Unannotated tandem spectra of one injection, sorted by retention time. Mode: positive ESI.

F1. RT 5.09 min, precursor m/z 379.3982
m/z;height
97.0991;15.9
127.1160;16.3
128.1095;17.1
149.1001;16.7
155.0788;20.8
171.1373;100.0
173.0147;19.2
181.0920;15.9
193.0514;21.2
207.1221;17.1
233.1766;15.1
239.1453;15.5
267.1459;17.1
275.2195;16.3
279.1483;15.9
303.1921;16.3
305.7753;24.5
329.1056;17.1
339.0961;20.8
343.2345;21.2
362.1069;16.3
363.2437;18.4
368.2133;16.7
376.6983;42.5
377.1900;20.0
377.2262;16.3
377.2551;29.0
377.8670;18.4

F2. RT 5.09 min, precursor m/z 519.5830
m/z;height
115.0833;41.3
178.0603;51.9
179.1053;49.0
209.0567;57.7
211.1014;49.0
216.1676;69.3
217.1165;50.0
246.2624;60.6
249.1152;52.9
257.1911;42.3
265.1398;49.0
295.9428;42.3
305.1389;55.8
307.0954;49.0
345.1762;39.4
378.2113;43.3
379.1988;44.2
400.4665;40.4
421.2970;46.1
433.2201;49.0
458.9496;44.2
465.2845;40.4
475.8464;60.6
476.7192;46.1
480.9819;56.7
491.9843;43.3
499.2624;45.2
517.3053;100.0

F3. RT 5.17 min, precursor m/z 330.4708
m/z;height
93.0678;5.7
95.8817;7.2
123.1124;5.8
133.1054;6.9
141.0202;5.7
162.1364;5.8
168.2095;5.8
171.1000;7.8
182.0925;6.6
189.1021;6.3
211.2060;14.3
243.0882;6.6
247.1066;6.6
252.2629;5.6
264.2662;11.4
269.1711;20.5
270.1720;7.1
277.2514;10.9
278.2553;5.6
278.2793;6.2
279.2453;6.8
282.2793;11.7
293.1670;5.8
294.2783;100.0
295.2318;6.9
295.2806;29.2
312.2858;23.7
314.2787;5.7

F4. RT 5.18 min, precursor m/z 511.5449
m/z;height
111.0384;54.2
127.1117;57.8
171.1363;65.1
199.1145;62.7
225.1082;53.0
225.9418;51.8
269.1698;55.4
273.1706;57.8
291.1501;63.9
321.1878;63.9
329.1892;54.2
340.1198;51.8
351.1730;51.8
351.2178;65.1
375.6701;61.5
400.1806;54.2
447.2565;57.8
451.1110;56.6
454.9565;57.8
455.2239;53.0
458.7885;65.1
460.6572;59.0
491.3322;65.1
500.7798;63.9
508.8166;66.2
509.3044;83.1
509.3529;100.0
509.7997;59.0

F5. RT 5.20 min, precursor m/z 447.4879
m/z;height
123.0793;60.0
131.0838;31.0
158.0529;32.9
166.0898;27.7
171.1393;48.4
172.1420;31.0
205.0174;32.3
229.1505;25.8
230.1516;40.7
233.1072;25.8
259.1995;30.3
261.1444;25.8
268.9610;27.1
270.2810;27.7
276.1517;30.3
299.0906;31.6
309.2092;28.4
335.1949;28.4
379.1689;31.6
393.0874;29.0
400.2046;32.9
427.2448;29.0
436.7026;26.5
438.2050;29.7
444.7311;27.1
445.1299;31.0
445.2427;100.0
445.7462;47.7

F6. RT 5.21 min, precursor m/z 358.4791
m/z;height
144.1182;62.7
155.1000;62.7
157.1810;62.7
171.1435;91.0
176.0907;41.8
208.1662;56.7
216.1417;62.7
224.7501;55.2
227.0589;23.9
236.1122;61.2
251.1644;100.0
264.1693;40.3
269.1699;70.1
275.0946;50.7
290.1834;83.5
294.2719;52.2
300.0963;59.7
300.2135;29.8
315.1718;55.2
322.0549;19.4
339.3057;52.2
340.2814;77.6
356.2141;44.8
356.7209;17.9

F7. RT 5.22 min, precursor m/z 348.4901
m/z;height
102.8887;40.6
113.0688;30.4
114.9618;40.6
170.9873;23.2
180.9852;28.3
234.9822;23.2
244.9842;26.8
245.1493;16.7
245.8913;26.1
250.1278;33.3
251.7511;23.9
255.0579;23.2
293.2486;35.5
296.6934;3.6
309.2091;32.6
312.2852;29.7
328.0673;26.1
329.1783;8.0
329.2433;18.8
330.2975;100.0
331.2936;21.0
332.3120;25.4

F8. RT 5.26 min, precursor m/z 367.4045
m/z;height
93.0869;64.8
107.0842;88.8
134.9852;77.7
153.0524;70.3
165.1270;79.6
176.1197;79.6
201.1185;75.9
225.1081;70.3
229.1714;79.6
265.2569;100.0
267.1203;81.4
268.2619;87.0
281.0669;59.2
307.1516;66.6
308.2616;87.0
315.1575;100.0
321.1413;61.1
321.1734;83.3
344.9550;98.2
349.2812;75.9
349.6867;85.1
351.2475;62.9
355.7892;72.2
359.2506;81.4
365.1467;66.6
365.1961;92.6
365.2262;57.4
365.2683;79.6

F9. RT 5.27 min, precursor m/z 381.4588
m/z;height
131.0928;75.0
135.1215;64.1
153.0868;46.9
165.0170;50.0
166.8290;81.2
179.1002;50.0
193.1152;48.4
227.0287;56.2
267.1364;65.6
269.7020;56.2
283.1857;100.0
283.7519;67.2
295.1119;53.1
298.1860;62.5
322.2010;85.9
325.1149;64.1
338.1848;54.7
341.1625;50.0
355.1101;50.0
358.7000;68.7
361.2104;46.9
361.2407;54.7
361.2785;46.9
363.2441;53.1
365.2263;78.1
368.2061;79.7
379.2050;57.8
379.2650;56.2

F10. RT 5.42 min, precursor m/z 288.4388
m/z;height
105.9586;17.1
123.0768;19.7
160.1305;13.2
178.8124;13.2
179.1851;28.1
180.9447;7.5
193.9998;18.4
213.7549;6.6
222.1885;12.7
230.0544;20.6
236.0842;23.7
240.2696;13.6
241.2731;14.9
249.1496;16.7
252.2663;29.8
268.2560;17.1
270.2780;100.0
271.1839;9.2
271.2751;32.0
272.2827;17.1
272.9628;14.5
273.2160;14.5
286.3045;9.2

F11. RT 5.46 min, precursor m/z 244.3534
m/z;height
95.0861;67.3
119.0919;71.2
121.0958;63.5
137.0966;57.7
151.0523;100.0
183.1782;73.1
186.0574;34.6
192.1039;94.2
205.1021;77.0
225.1806;77.0
226.1893;78.8
227.1927;96.2
227.2199;80.8
228.1958;69.2
230.7336;63.5

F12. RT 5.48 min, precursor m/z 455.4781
m/z;height
125.0936;75.9
137.0966;62.1
153.0519;72.4
199.1699;70.7
205.0223;43.1
229.1616;100.0
237.1214;77.6
248.8541;74.2
275.0869;93.1
285.2412;77.6
287.1667;69.0
296.1888;91.4
306.8578;69.0
307.2274;51.7
308.2256;43.1
312.2596;86.2
354.0899;50.0
363.1823;69.0
381.1301;53.5
388.8643;55.2
389.0997;60.4
389.1978;67.3
414.1388;48.3
425.2999;69.0
434.2552;50.0
440.1507;60.4
444.2638;93.1
453.2492;60.4

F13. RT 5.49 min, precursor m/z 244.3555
m/z;height
112.9500;57.4
132.0830;80.3
144.1224;86.9
154.0579;39.3
158.0197;100.0
174.1547;47.5
193.0262;75.4
195.0995;82.0
200.0301;72.1
202.1831;62.3
214.1125;55.8
223.1127;62.3
225.1883;63.9
226.0218;95.1
226.1893;65.6
226.9471;45.9
227.1989;59.0
228.1807;44.2
242.1513;59.0
242.2411;73.7

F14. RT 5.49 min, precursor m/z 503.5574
m/z;height
135.1142;44.8
149.1314;45.7
156.1071;40.0
160.1328;54.3
174.0812;69.5
199.1681;48.5
205.0850;41.9
278.2708;65.7
325.2360;46.7
333.1748;46.7
346.7078;48.5
362.1399;48.5
392.7191;41.9
416.7628;41.9
428.1978;46.7
437.7869;42.9
461.2749;41.9
472.2540;53.3
481.2735;55.2
485.3241;40.9
486.0082;40.9
487.1318;45.7
487.3777;42.9
491.6745;51.4
495.9768;56.2
501.2821;59.0
501.3185;100.0
501.3589;40.9

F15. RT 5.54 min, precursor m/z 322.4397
m/z;height
95.0588;79.3
152.9926;83.0
159.9061;50.9
160.0873;64.1
163.1175;58.5
180.1795;83.0
183.0944;75.5
189.0218;69.8
205.1189;100.0
217.1715;86.8
244.0838;62.2
253.0492;83.0
265.0969;84.9
275.1757;94.3
292.6785;67.9
303.0803;56.6
320.1422;88.7

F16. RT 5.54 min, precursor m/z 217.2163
m/z;height
111.1155;46.5
119.0874;70.7
128.9550;62.1
155.0298;53.5
160.9823;51.7
176.9966;72.4
184.1568;70.7
185.0976;100.0
195.0450;84.5
195.0687;62.1

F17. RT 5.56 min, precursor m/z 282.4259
m/z;height
91.0323;63.8
107.0322;59.4
123.1172;60.9
126.0745;20.3
128.1023;39.1
139.1097;59.4
147.1212;81.2
163.1556;24.6
185.1897;47.8
235.1275;47.8
236.8423;100.0
247.2399;55.1
249.1143;50.7
252.2633;36.2
253.2803;58.0
260.7123;75.4
261.0209;59.4
264.2630;66.7
265.1033;46.4
265.1466;66.7
266.2190;69.6
266.2741;44.9
267.1938;46.4
267.2198;20.3
275.3176;59.4
279.2737;18.8
280.1456;24.6
280.2356;58.0

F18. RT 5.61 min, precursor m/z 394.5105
m/z;height
110.0715;62.8
116.0179;64.1
122.0173;43.6
125.8538;53.8
136.0558;70.5
137.1317;46.2
143.0426;65.4
162.9960;48.7
165.0857;50.0
178.9987;57.7
183.0947;61.5
204.8089;51.3
223.0941;51.3
243.1310;43.6
266.9182;56.4
268.1256;52.5
283.1217;79.5
329.1704;52.5
337.1015;100.0
341.1106;87.2
347.1270;43.6
360.1707;55.1
367.1716;85.8
368.0338;66.7
375.2374;70.5
379.3110;46.2
386.1621;57.7
392.2387;47.4

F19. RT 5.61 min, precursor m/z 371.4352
m/z;height
109.0989;27.3
125.0938;17.6
126.9701;17.6
163.0519;16.1
203.1749;15.6
205.1138;23.9
218.1232;19.0
233.2585;27.8
235.1221;19.5
237.1432;17.6
250.0455;7.8
251.9654;17.1
255.2322;100.0
269.0681;21.9
293.2106;24.4
299.1484;27.8
309.1455;15.1
311.1312;14.1
313.2389;17.6
326.6554;23.9
326.6806;10.7
335.2195;23.4
335.2487;20.5
353.2223;17.6
359.1933;17.1
369.1530;26.3
369.2570;35.1
369.2831;15.1

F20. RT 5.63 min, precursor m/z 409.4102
m/z;height
119.0943;58.7
121.1004;100.0
133.0923;58.7
138.0186;47.8
143.1069;43.5
180.9447;42.4
199.0888;43.5
219.0676;33.7
265.1657;47.8
290.1963;43.5
291.1461;42.4
310.8868;33.7
311.1324;44.6
333.1971;36.9
343.1312;35.9
362.2431;40.2
363.2095;46.7
366.1505;34.8
373.2320;46.7
373.2743;27.2
375.2953;59.8
376.2480;41.3
377.2251;33.7
389.1985;42.4
393.3587;36.9
402.4279;40.2
407.2120;47.8
407.2923;34.8

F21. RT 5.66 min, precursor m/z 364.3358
m/z;height
93.1271;56.2
98.9786;66.7
136.9198;49.1
163.9831;59.7
188.1125;94.7
196.9496;50.9
245.1550;40.4
248.2020;84.2
293.8072;42.1
295.1456;75.4
305.1073;66.7
323.1198;57.9
324.1200;68.4
327.2455;61.4
330.1748;98.2
332.2516;8.8
341.1370;66.7
342.1312;64.9
348.2215;66.7
349.2508;100.0
349.2768;40.4
349.3103;21.1

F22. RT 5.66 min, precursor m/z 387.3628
m/z;height
102.0184;24.0
133.9282;20.7
136.9177;25.7
153.0546;20.7
167.0319;23.5
191.1056;26.8
195.9623;25.7
208.1140;21.2
209.0767;27.4
227.1483;24.0
237.1442;28.5
245.1322;43.0
305.1068;100.0
306.1058;52.0
307.1162;31.8
323.1191;39.7
324.1286;22.4
341.1197;35.2
341.1451;25.1
345.1391;24.6
346.1231;25.1
347.1345;21.8
364.1420;53.6
365.1422;21.2
365.1916;26.2
369.3404;26.2
370.2664;29.1
385.1578;24.0

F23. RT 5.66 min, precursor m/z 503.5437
m/z;height
109.1030;50.0
110.0612;51.2
121.9097;62.8
143.0854;55.8
156.1048;51.2
164.9247;44.2
164.9835;43.0
183.1057;47.7
199.1732;48.8
212.9875;44.2
248.2396;45.4
251.1574;47.7
275.1434;44.2
299.0555;51.2
304.1490;57.0
325.1108;44.2
331.1082;43.0
332.3114;43.0
349.1913;52.3
354.8509;68.6
403.2425;60.5
416.9218;54.6
445.2253;47.7
485.3253;59.3
492.7833;68.6
500.3876;48.8
500.9442;67.5
501.3024;100.0

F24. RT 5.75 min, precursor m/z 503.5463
m/z;height
133.0889;26.9
199.1684;82.4
201.1124;28.5
212.0621;23.3
227.2021;23.3
311.1989;25.9
326.8170;23.3
381.2003;24.9
396.1352;23.3
400.1516;24.9
443.1199;27.5
465.7949;29.5
470.7767;23.8
475.7851;27.5
476.7100;36.8
498.2842;23.8
500.2939;25.4
500.7972;77.7
500.9216;25.4
501.3029;100.0
501.5943;31.6
501.7726;23.8
501.8037;26.4

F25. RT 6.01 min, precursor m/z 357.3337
m/z;height
77.9025;55.7
155.0311;67.2
163.1468;29.5
181.1382;100.0
196.9029;36.1
211.1280;59.0
212.0832;21.3
245.2210;77.1
264.1853;44.3
266.0190;60.7
267.2699;54.1
269.2546;68.8
292.1557;86.9
296.2888;70.5
296.3231;34.4
297.2761;47.5
297.3104;95.1
308.7611;72.2
314.1939;64.0
316.1966;42.6
329.9328;32.8
338.3458;60.7
343.1865;54.1
345.8012;57.4
354.2964;64.0
355.1413;49.2
355.3684;72.2

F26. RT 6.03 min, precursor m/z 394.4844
m/z;height
93.0744;36.0
142.0743;32.0
151.1440;45.0
182.9909;32.0
189.1601;53.0
201.1304;34.0
217.0850;50.0
236.1247;31.0
244.1879;30.0
253.2127;49.0
254.2263;40.0
261.2121;31.0
273.2562;50.0
285.1852;16.0
304.1773;35.0
317.1990;36.0
333.1721;46.0
349.1843;43.0
349.2847;21.0
353.1554;44.0
355.1499;100.0
356.1418;39.0
357.1376;31.0
358.0821;52.0
359.2201;39.0
376.2174;37.0
379.3112;32.0
392.6962;56.0

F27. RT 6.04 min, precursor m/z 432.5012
m/z;height
165.0228;37.0
214.1137;37.8
223.1336;41.2
225.1495;39.5
257.1060;36.1
259.0907;43.7
262.1713;37.8
269.1795;91.6
270.1960;34.4
286.1739;40.3
287.1924;50.4
326.6739;42.8
337.2084;37.8
349.1322;100.0
350.1480;35.3
362.2131;51.3
362.7359;42.0
367.1443;71.4
376.2135;43.7
386.1663;34.4
386.2523;52.1
391.1481;34.4
410.1687;39.5
412.1739;35.3
416.1666;38.6
421.2928;44.5
429.7934;43.7
430.3711;45.4

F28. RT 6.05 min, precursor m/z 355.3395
m/z;height
109.1165;38.4
115.0330;39.8
144.9489;36.2
163.1468;30.4
165.1250;39.1
235.1349;31.9
238.9735;30.4
245.2273;33.3
255.2328;30.4
263.2321;34.1
266.1845;33.3
277.2106;29.7
281.2137;30.4
290.7019;32.6
293.1990;37.7
295.2007;32.6
313.1839;100.0
313.2939;64.5
314.3030;31.2
315.1820;50.7
321.3157;53.6
331.2024;30.4
336.6530;31.9
337.2557;39.8
338.3410;78.3
353.1514;29.7
353.2320;31.9
353.2624;58.7

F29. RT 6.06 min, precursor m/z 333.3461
m/z;height
116.1089;3.4
151.1928;23.9
192.8752;21.6
193.1212;12.5
194.1152;30.1
202.0371;26.7
207.9684;16.5
209.1120;28.4
211.1281;17.0
215.0550;25.6
248.9995;21.6
253.2092;100.0
254.2071;24.4
264.9491;15.9
271.2238;28.4
273.2263;9.7
277.2073;25.6
293.1360;14.2
293.2110;8.5
297.0291;10.8
300.2614;29.0
314.1901;13.1
331.1990;27.8

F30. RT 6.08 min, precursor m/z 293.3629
m/z;height
117.0649;42.7
149.0620;38.2
155.1005;53.9
160.1299;100.0
160.1508;53.9
161.1325;48.3
169.1882;5.6
181.1409;59.5
191.0914;31.4
215.0375;51.7
244.1627;52.8
246.1972;33.7
253.2118;44.9
264.0042;53.9
275.2198;41.6
277.1840;35.9
291.1872;44.9

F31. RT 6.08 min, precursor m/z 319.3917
m/z;height
105.0644;73.6
106.1112;32.1
150.0085;64.2
271.2171;56.6
275.2726;62.3
281.1569;56.6
296.7822;58.5
299.3070;60.4
301.1895;86.8
302.2160;49.1
302.7178;47.2
305.2086;67.9
317.2061;81.1
317.2884;100.0
317.3262;75.5

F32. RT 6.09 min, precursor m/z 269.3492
m/z;height
103.0570;44.9
123.1175;36.2
125.0969;63.8
135.1176;81.2
150.1401;53.6
151.1561;50.7
211.9586;7.2
217.1933;23.2
221.7445;55.1
248.1210;75.4
250.1279;17.4
253.2118;56.5
267.1561;100.0

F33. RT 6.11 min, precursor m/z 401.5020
m/z;height
113.1077;44.1
121.0620;60.3
145.0496;66.2
221.0046;47.1
236.2562;82.4
239.2353;51.5
244.1351;54.4
261.1478;67.7
276.8134;70.6
283.2612;79.4
296.2926;58.8
297.2982;60.3
307.2005;48.5
315.2635;58.8
340.1966;98.5
349.1249;47.1
359.1523;48.5
361.1650;70.6
365.2034;75.0
373.1862;57.4
381.3175;58.8
383.3484;54.4
385.2168;67.7
386.1585;47.1
398.3153;47.1
399.2332;52.9
399.3365;100.0
399.3494;63.3

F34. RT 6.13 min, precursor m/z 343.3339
m/z;height
98.9737;37.2
105.0312;72.6
105.0482;38.9
121.0992;43.4
127.9146;34.5
141.0847;32.7
155.1006;36.3
157.1019;43.4
163.0747;100.0
164.0790;58.4
165.0816;44.2
170.1097;48.7
179.1035;41.6
246.1413;35.4
271.1453;43.4
283.2609;38.9
296.2925;28.3
298.3408;29.2
299.1628;50.4
300.1650;35.4
300.2961;30.1
301.1553;25.7
303.1544;30.1
321.1020;39.8
324.2903;29.2
324.3261;37.2
341.2603;36.3
341.3437;77.9

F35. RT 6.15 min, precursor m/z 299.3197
m/z;height
91.0527;33.8
108.0840;36.5
108.9816;47.3
109.0952;31.1
109.1208;35.8
112.1196;36.5
121.0986;65.5
129.0912;35.8
135.1157;58.8
149.1278;33.1
151.1465;33.1
152.9892;29.7
158.1261;29.1
170.1798;32.4
185.1534;32.4
191.1802;91.9
192.1804;32.4
195.1258;39.2
202.9037;29.1
209.1856;100.0
210.1897;31.8
257.2509;29.7
271.1258;29.7
280.1339;31.1
283.2253;83.1
283.2594;45.3
284.1781;33.1
297.1290;30.4

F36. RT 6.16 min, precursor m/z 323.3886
m/z;height
95.0834;37.0
133.1039;37.0
155.1032;47.8
172.1113;51.1
174.0746;9.8
204.8954;29.3
208.9454;27.2
232.9132;40.2
233.0650;38.0
265.2475;45.6
285.2726;42.4
290.1868;20.6
295.1943;50.0
302.0366;32.6
303.2239;35.9
308.2652;40.2
321.1997;57.6
321.2447;100.0

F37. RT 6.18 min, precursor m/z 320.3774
m/z;height
157.1120;79.6
190.9131;66.7
204.0135;16.7
209.1872;55.5
260.9777;74.1
261.2831;68.5
275.2003;53.7
275.2336;100.0
277.2177;53.7
280.1874;90.7
302.8362;81.5
305.2127;77.7
318.2137;81.5
318.2882;25.9

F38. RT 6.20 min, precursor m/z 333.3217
m/z;height
101.8971;7.0
149.0940;57.0
171.0064;46.5
171.1391;43.0
185.0236;61.6
211.1806;29.1
236.2076;38.4
237.1535;27.9
244.9880;33.7
246.1604;36.0
255.2302;34.9
293.3514;16.3
295.1604;62.8
295.2356;30.2
305.2406;26.7
313.2851;45.4
314.2226;55.8
327.0773;25.6
331.1853;100.0

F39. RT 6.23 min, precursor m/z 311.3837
m/z;height
94.1003;14.3
103.0531;85.7
135.0461;82.1
191.1109;73.2
200.8625;98.3
218.7947;91.1
228.2872;85.7
237.0858;62.5
240.1163;66.1
244.1227;33.9
251.2383;100.0
252.1273;57.2
260.0942;100.0
262.1198;60.7
271.1552;58.9
274.8736;21.4
275.2003;80.4
309.2546;60.7

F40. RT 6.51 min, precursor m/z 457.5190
m/z;height
90.9901;65.6
103.9661;75.0
109.0980;76.5
115.0054;75.0
200.1497;53.1
222.9673;62.5
257.0867;62.5
269.9869;59.4
279.2422;60.9
289.1541;57.8
299.1493;100.0
313.2180;51.6
320.8028;51.6
321.2271;54.7
331.0185;84.4
348.9207;51.6
353.1407;64.1
371.1569;70.3
381.3022;51.6
388.1634;73.5
393.2132;51.6
394.8959;76.5
395.2874;56.3
433.2369;68.8
439.3130;54.7
441.2461;64.1
455.2402;60.9
455.3137;93.7

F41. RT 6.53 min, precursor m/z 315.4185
m/z;height
91.0546;21.8
95.0843;19.7
107.0873;21.0
108.0303;18.8
109.1031;36.3
110.1041;20.1
121.1021;36.7
123.1147;24.9
125.1306;18.8
135.1154;24.9
136.1189;17.9
137.1260;18.3
139.1134;18.3
149.1350;23.6
153.1285;24.9
157.9412;28.0
163.1448;20.5
171.1313;19.2
173.1362;19.7
185.1562;24.0
205.1946;82.5
206.1959;28.4
223.2048;91.3
224.2100;34.1
243.2346;19.2
297.2410;100.0
298.2441;46.3
299.2505;18.8

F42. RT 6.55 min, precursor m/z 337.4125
m/z;height
100.0139;31.8
119.0848;69.9
125.0974;100.0
139.8517;9.5
183.2364;84.1
187.0239;46.0
191.1004;74.6
241.0459;84.1
247.1982;42.9
273.1418;68.2
280.1645;42.9
291.2052;39.7
292.1057;82.6
292.1942;47.6
296.1324;74.6
320.2797;66.7
322.0734;58.7
334.8494;42.9
335.0133;77.8
335.1837;65.1
335.2136;65.1

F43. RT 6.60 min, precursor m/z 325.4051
m/z;height
84.0303;41.8
107.0876;62.0
116.0259;70.8
145.1269;53.2
161.8059;67.1
179.0697;46.8
179.1363;40.5
189.0488;57.0
217.0654;63.3
218.1279;73.4
223.1303;86.1
227.0691;67.1
240.0371;50.6
277.0994;44.3
278.2167;63.3
281.2117;53.2
282.2404;65.8
282.3173;40.5
285.2771;51.9
296.2288;41.8
298.2321;40.5
299.2604;51.9
307.2611;45.6
310.3030;53.2
311.9350;77.2
323.1461;51.9
323.2141;49.3
323.2509;100.0

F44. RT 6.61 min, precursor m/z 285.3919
m/z;height
95.0857;100.0
107.9355;70.0
109.1004;73.3
123.1181;83.3
160.8784;53.3
162.9368;43.3
177.1642;85.0
193.2218;75.0
209.1994;73.3
210.9095;65.0
210.9297;21.7
211.1985;53.3
227.0482;58.3
227.2071;98.3
228.0717;18.3
229.2060;65.0
231.2166;68.3
244.9980;45.0
247.0516;73.3
247.2393;45.0
248.2432;85.0
248.2666;30.0
249.2206;75.0
260.2429;48.3
265.2466;76.6
283.2542;61.7

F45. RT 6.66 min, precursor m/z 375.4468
m/z;height
119.0503;12.9
141.1870;100.0
168.0897;50.0
187.8824;45.1
219.2344;79.0
237.0379;38.7
238.1266;35.5
247.2363;54.8
267.1608;82.3
274.1232;19.3
274.1529;69.3
279.1336;75.8
284.2733;67.7
287.0916;30.6
289.0605;46.8
315.1943;24.2
336.7206;56.4
337.2206;67.7
359.9840;17.7
372.0702;38.7
373.2648;64.5
373.3494;64.5
375.4477;21.0

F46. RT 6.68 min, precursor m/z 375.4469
m/z;height
177.1101;59.7
197.0408;37.1
199.1243;83.9
200.1392;45.2
201.1539;54.9
209.1333;96.8
212.9546;71.0
255.2277;59.7
268.1830;66.1
280.7149;54.9
284.2598;37.1
307.8160;54.9
312.6806;64.5
317.0764;58.1
319.3019;74.2
326.1614;38.7
335.1961;100.0
345.6959;80.7
353.2094;88.7
356.2900;72.6
357.2559;64.5
365.1975;54.9
370.8852;56.5
372.1585;54.9
373.2417;61.3
373.3378;61.3

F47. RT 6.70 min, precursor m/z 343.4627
m/z;height
78.0049;48.1
105.0324;36.8
117.0516;34.6
118.0624;34.6
155.1040;27.8
162.1328;25.6
217.1234;79.7
242.9532;31.6
271.1533;24.8
273.0570;27.1
285.2035;32.3
296.2051;42.1
301.1397;25.6
303.1838;26.3
307.2196;27.1
321.8172;25.6
322.2216;100.0
322.6924;33.1
322.7242;81.2
323.2502;29.3
323.7226;31.6
324.2491;39.1
325.1921;33.1
325.2710;28.6
331.2228;39.8
341.2046;54.9
341.2629;67.7
341.3003;28.6

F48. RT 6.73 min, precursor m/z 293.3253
m/z;height
101.0378;24.5
109.0259;33.6
153.1232;37.1
160.1315;100.0
200.1538;30.8
210.0815;23.8
214.0250;20.3
222.0100;24.5
225.0742;25.2
243.2328;28.7
245.0703;28.7
259.1982;30.8
260.3239;7.0
271.1636;16.1
284.2940;36.4
291.1274;27.3

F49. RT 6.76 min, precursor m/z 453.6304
m/z;height
109.1006;54.0
128.9617;48.3
131.0716;47.1
184.1728;50.6
188.9998;37.9
190.0736;44.8
192.1807;42.5
196.0229;40.2
209.1904;100.0
210.1966;43.7
221.0443;39.1
227.1354;43.7
227.1973;61.0
228.1982;43.7
253.0648;61.0
257.1135;40.2
261.0978;50.6
283.1742;50.6
287.9995;39.1
291.2707;48.3
341.1608;52.9
371.1730;43.7
373.7728;46.0
433.2887;73.6
435.3247;50.6
444.7494;47.1
445.7318;57.5
451.3577;43.7

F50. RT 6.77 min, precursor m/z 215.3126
m/z;height
131.0007;31.3
132.1053;35.0
165.0566;37.4
167.0334;36.1
167.2109;32.5
173.1706;55.4
174.9873;16.9
177.1549;100.0
181.0560;44.6
183.1692;14.5
184.0887;50.6
195.0514;47.0
197.1775;48.2

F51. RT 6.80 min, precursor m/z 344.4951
m/z;height
100.0599;49.0
106.0861;100.0
117.0505;41.5
123.1159;49.0
129.0519;39.4
144.8729;53.2
149.1284;54.3
149.1454;17.0
166.8922;38.3
232.1434;57.5
237.2308;36.2
245.2223;33.0
278.2565;41.5
283.2776;35.1
291.0970;51.1
303.1211;29.8
303.1834;39.4
305.1337;25.5
325.2061;33.0
326.2942;28.7
326.3481;44.7
327.2834;45.8
337.2025;54.3

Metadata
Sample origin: Homo sapiens
Mass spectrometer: maXis
Study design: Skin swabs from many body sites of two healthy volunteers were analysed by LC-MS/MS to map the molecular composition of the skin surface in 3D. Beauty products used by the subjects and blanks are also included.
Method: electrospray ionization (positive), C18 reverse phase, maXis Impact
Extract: ethanol-water (1:1)
Material: skin swab
Clinical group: healthy
Study: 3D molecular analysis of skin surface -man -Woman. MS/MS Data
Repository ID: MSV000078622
